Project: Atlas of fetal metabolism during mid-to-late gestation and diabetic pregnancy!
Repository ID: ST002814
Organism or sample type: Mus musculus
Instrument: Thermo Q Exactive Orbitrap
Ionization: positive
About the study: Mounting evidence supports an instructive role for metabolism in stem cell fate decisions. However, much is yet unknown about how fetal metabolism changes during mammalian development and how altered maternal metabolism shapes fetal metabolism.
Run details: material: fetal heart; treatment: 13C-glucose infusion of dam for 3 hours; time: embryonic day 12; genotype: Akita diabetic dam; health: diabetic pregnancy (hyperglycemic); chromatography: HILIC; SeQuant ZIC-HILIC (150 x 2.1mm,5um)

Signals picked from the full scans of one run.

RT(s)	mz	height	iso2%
939	396.848	7.2e3	-
942	212.063	2.2e4	-
942	378.879	2.1e4	-
942	444.851	1.5e4	-
942	257.149	1.2e4	-
942	140.997	7.6e3	-
942	145.019	7.5e3	-
945	115.076	6.6e3	-
949	676.811	8.9e4	-
949	769.812	7.1e4	-
949	705.839	7.0e4	-
949	685.830	6.9e4	-
949	601.847	6.2e4	-
949	621.857	5.9e4	-
949	696.820	3.7e4	-
949	864.784	3.7e4	-
949	128.969	3.5e4	-
949	612.838	2.9e4	-
949	801.314	2.3e4	-
949	948.767	2.3e4	-
949	720.776	2.2e4	-
949	142.006	2.2e4	-
949	539.847	2.1e4	-
949	844.775	2.0e4	-
949	749.802	1.9e4	-
949	675.340	1.9e4	-
949	717.332	1.8e4	-
949	686.331	1.7e4	-
949	633.349	1.5e4	-
949	770.313	1.4e4	-
949	497.856	1.3e4	-
949	70.316	1.2e4	-
949	571.851	1.1e4	-
949	790.322	9.5e3	-
949	644.340	9.4e3	-
952	632.848	2.4e5	5
952	716.830	2.3e5	-
952	800.812	1.9e5	-
952	884.795	1.4e5	-
952	654.829	1.3e5	-
952	758.821	9.5e4	-
952	968.777	9.4e4	-
952	674.839	9.3e4	-
952	738.812	8.1e4	-
952	842.804	7.5e4	-
952	643.838	7.3e4	-
952	663.848	7.2e4	-
952	822.794	7.2e4	-
952	727.821	6.7e4	-
952	590.856	6.7e4	-
952	906.777	6.4e4	-
952	552.811	6.3e4	-
952	926.786	6.3e4	-
952	811.803	6.0e4	-
952	853.794	5.8e4	-
952	895.786	5.6e4	-
952	747.830	5.4e4	-
952	698.794	5.4e4	-
952	614.812	5.1e4	-
952	937.777	4.6e4	-
952	789.822	4.6e4	-
952	559.856	3.8e4	-
952	579.865	3.6e4	-
952	780.803	3.4e4	-
952	636.793	3.3e4	-
952	831.813	3.2e4	-
952	873.805	3.0e4	-
952	990.759	2.7e4	-
952	946.796	2.4e4	-
952	915.796	2.4e4	-
952	928.758	2.4e4	-
952	665.820	2.2e4	-
952	707.812	2.1e4	-
952	917.768	2.0e4	-
952	833.785	2.0e4	-
952	581.838	1.9e4	-
952	528.856	1.9e4	-
952	843.304	1.9e4	-
952	168.953	1.8e4	-
952	623.830	1.8e4	-
952	791.794	1.8e4	-
952	812.305	1.8e4	-
952	804.758	1.7e4	-
952	517.865	1.6e4	-
952	854.296	1.6e4	-
952	875.776	1.6e4	-
952	592.802	1.6e4	-
952	885.297	1.6e4	-
952	398.885	1.5e4	-
952	728.322	1.5e4	-
952	957.787	1.3e4	-
952	927.288	1.3e4	-
952	718.803	1.2e4	-
952	79.647	1.0e4	-
952	748.331	9.6e3	-
952	79.023	8.7e3	-
952	139.123	8.3e3	-
955	778.830	7.6e4	-
955	592.829	6.9e4	-
955	128.960	6.4e4	-
955	486.839	5.2e4	-
955	530.830	4.3e4	-
955	862.813	3.5e4	-
955	760.793	3.4e4	-
955	979.768	3.0e4	-
955	212.033	2.7e4	-
955	72.082	2.3e4	-
955	759.322	1.8e4	-
955	634.820	1.8e4	-
955	658.774	1.7e4	-
955	664.349	1.2e4	-
955	88.979	8.6e3	-
959	464.883	2.6e5	-
959	548.865	2.5e5	4
959	486.865	2.2e5	-
959	380.875	1.9e5	-
959	424.864	1.9e5	-
959	446.846	1.6e5	-
959	570.847	1.5e5	-
959	610.866	1.5e5	-
959	442.901	1.3e5	-
959	694.848	1.2e5	-
959	208.939	9.6e4	-
959	508.847	7.7e4	-
959	358.893	6.9e4	-
959	105.043	6.5e4	-
959	147.998	5.3e4	-
959	850.791	3.1e4	-
959	671.834	2.9e4	-
959	777.798	2.8e4	-
959	693.816	2.6e4	-
959	186.957	2.5e4	-
959	629.843	2.4e4	-
959	892.781	2.1e4	-
959	934.773	2.1e4	-
959	903.772	2.1e4	-
959	788.789	1.7e4	-
959	746.797	1.6e4	-
959	872.772	1.5e4	-
959	216.066	1.2e4	-
959	209.973	1.1e4	-
959	405.200	1.0e4	-
959	253.180	1.0e4	-
962	128.969	1.2e5	-
962	89.108	8.0e4	-
962	128.949	7.9e4	-
962	128.959	7.8e4	-
962	128.993	5.5e4	-
962	128.916	5.4e4	-
962	168.970	4.7e4	-
962	724.817	4.5e4	-
962	128.947	3.9e4	-
962	168.954	3.9e4	-
962	808.799	3.7e4	-
962	766.807	3.6e4	-
962	128.963	3.4e4	-
962	682.825	3.2e4	-
962	735.807	2.9e4	-
962	640.835	2.8e4	-
962	861.780	2.8e4	-
962	819.790	2.7e4	-
962	651.825	2.6e4	-
962	104.009	2.3e4	-
962	128.946	2.3e4	-
962	598.843	2.1e4	-
962	609.834	2.0e4	-
962	84.912	2.0e4	-
962	976.763	1.8e4	-
962	168.924	1.7e4	-
962	797.807	1.7e4	-
962	211.952	1.6e4	-
962	755.816	1.6e4	-
962	101.004	1.4e4	-
962	168.960	1.4e4	-
965	396.874	2.0e5	-
965	542.857	1.6e5	-
965	356.856	1.5e5	-
965	648.821	9.4e4	-
965	564.839	9.3e4	-
965	418.856	9.2e4	-
965	480.857	9.2e4	-
965	396.848	8.7e4	-
965	732.804	8.1e4	-
965	502.838	7.8e4	-
965	440.839	5.7e4	-
965	710.822	5.4e4	-
965	816.786	5.2e4	-
965	626.839	5.2e4	-
965	586.821	5.1e4	-
965	670.803	5.1e4	-
965	462.820	4.8e4	-
965	900.768	4.4e4	-
965	754.785	4.1e4	-
965	128.939	4.1e4	-
965	692.785	3.6e4	-
965	524.821	3.4e4	-
965	144.921	3.4e4	-
965	782.777	2.9e4	-
965	128.943	2.6e4	-
965	144.906	2.3e4	-
